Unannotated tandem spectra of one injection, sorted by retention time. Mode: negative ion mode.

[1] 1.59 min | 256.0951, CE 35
74.023 100
66.008 54
112.984 24
208.937 17
180.147 15
182.235 14
107.980 14
68.994 12
101.905 11

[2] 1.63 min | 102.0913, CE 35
57.033 100
59.012 92
99.924 60
57.992 49
61.987 23
73.028 20
78.990 15

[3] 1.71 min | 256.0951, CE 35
66.008 100
74.023 76
112.984 50
68.994 38
65.997 26
114.945 15
61.987 15

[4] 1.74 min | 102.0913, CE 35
57.033 100
59.012 73
61.987 44
99.924 42
57.992 22
82.997 17
58.901 17

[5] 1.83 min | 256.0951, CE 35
66.008 100
112.984 26
68.995 10
75.882 8
68.013 8
89.058 7

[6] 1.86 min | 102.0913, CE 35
57.033 100
61.987 49
59.012 40
73.028 22
69.894 16
65.081 14

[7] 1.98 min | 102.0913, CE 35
57.033 100
61.987 87
59.012 67
64.747 23

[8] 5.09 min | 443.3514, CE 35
91.486 100
112.984 45
61.987 40
138.714 31
99.524 31
198.008 30
53.603 27
67.606 27
71.631 26

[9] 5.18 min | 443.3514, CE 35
91.486 100
152.558 33
432.986 30
86.807 30
150.433 29
284.063 28
327.353 28
162.405 28
102.625 25
52.325 25
201.485 25
79.492 24
84.244 24
109.531 23
53.500 19
50.456 19

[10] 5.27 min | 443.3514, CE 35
434.458 100
186.044 78
334.783 78
184.949 74
84.917 68
63.893 54

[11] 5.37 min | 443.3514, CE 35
71.972 100
410.385 98
302.191 87
179.092 85
105.892 80
339.253 78

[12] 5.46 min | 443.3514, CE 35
261.279 100
283.759 92
103.859 90
50.927 66

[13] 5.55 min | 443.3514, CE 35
440.340 100
315.030 81
286.849 75
144.126 73
129.913 73

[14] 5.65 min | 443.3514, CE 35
234.219 100
359.724 83
196.894 80
94.052 79
69.883 63
50.028 58

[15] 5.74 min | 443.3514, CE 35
256.848 100
219.757 97
135.973 92
65.902 88
76.075 82
73.049 81

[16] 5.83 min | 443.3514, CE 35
374.017 100
436.533 88
220.013 83
81.029 60

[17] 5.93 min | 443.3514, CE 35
91.485 100
192.912 31
227.501 28
82.475 27
54.300 23
105.655 23
79.578 23
57.812 22
55.828 18
58.611 17

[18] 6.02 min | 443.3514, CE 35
432.926 100
406.044 96
69.924 82
113.928 76
101.941 70
60.959 69

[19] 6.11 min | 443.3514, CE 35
91.482 100
91.488 89
292.443 62
110.347 60
287.471 54
174.477 49
77.412 48
213.891 48
124.762 45
110.518 44
62.930 37

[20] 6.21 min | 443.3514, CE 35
91.483 100
112.213 41
240.618 39
149.311 38
420.730 37
170.799 37
90.649 37
76.188 35
89.622 33
84.636 33

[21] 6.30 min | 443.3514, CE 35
91.486 100
91.480 25
254.561 25
183.259 24
179.283 24
271.555 24
240.127 23
109.988 23
108.604 23
62.484 20
121.313 20
61.536 19

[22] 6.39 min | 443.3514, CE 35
233.921 100
373.798 78
259.803 77
334.992 74
142.152 73
114.903 67
56.900 65

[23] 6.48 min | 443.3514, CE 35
79.910 100
235.279 95
381.136 94
94.906 94
193.238 87
126.954 80
80.881 72

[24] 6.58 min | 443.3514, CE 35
271.725 100
104.077 98
263.256 90
165.114 86

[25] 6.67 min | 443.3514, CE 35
260.770 100
268.108 96
273.844 95
398.190 88
391.155 80
221.243 79
135.919 79
410.195 77
198.990 70

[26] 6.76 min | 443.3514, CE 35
91.482 100
91.488 88
405.918 54
85.489 45
355.616 45
88.309 40
155.301 38

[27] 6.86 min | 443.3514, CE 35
302.912 100
431.891 85
176.851 81
182.201 77

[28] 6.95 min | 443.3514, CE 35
91.486 100
255.172 33
90.753 31
217.363 30
130.262 29
193.976 29
134.424 27
69.771 27
57.883 22

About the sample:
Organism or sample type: Homo sapiens
Mass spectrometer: Thermo LTQ XL
Study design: Lipidomic profiling of lung tissue from non-small cell lung cancer patients (adenocarcinoma and squamous cell carcinoma) to find discriminant lipids. Tumor tissue was compared with paired adjacent and distant normal tissue, with discovery and validation sets.
Preparation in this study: Tissue homogenized in 80% methanol, then dichloromethane/methanol (3:1) for lipids; dried extract. UPLC on C18 (50 x 2.1 mm, 1.7 um) with HRMS on Thermo LTQ XL, positive and negative modes.
Clinical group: squamous cell carcinoma
Material: lung tissue
Sample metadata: tissue type: squtumor; chromatography: Reversed phase; ACQUITY UPLC BEH C18 (50 x 2.1mm,1.7um)
Study: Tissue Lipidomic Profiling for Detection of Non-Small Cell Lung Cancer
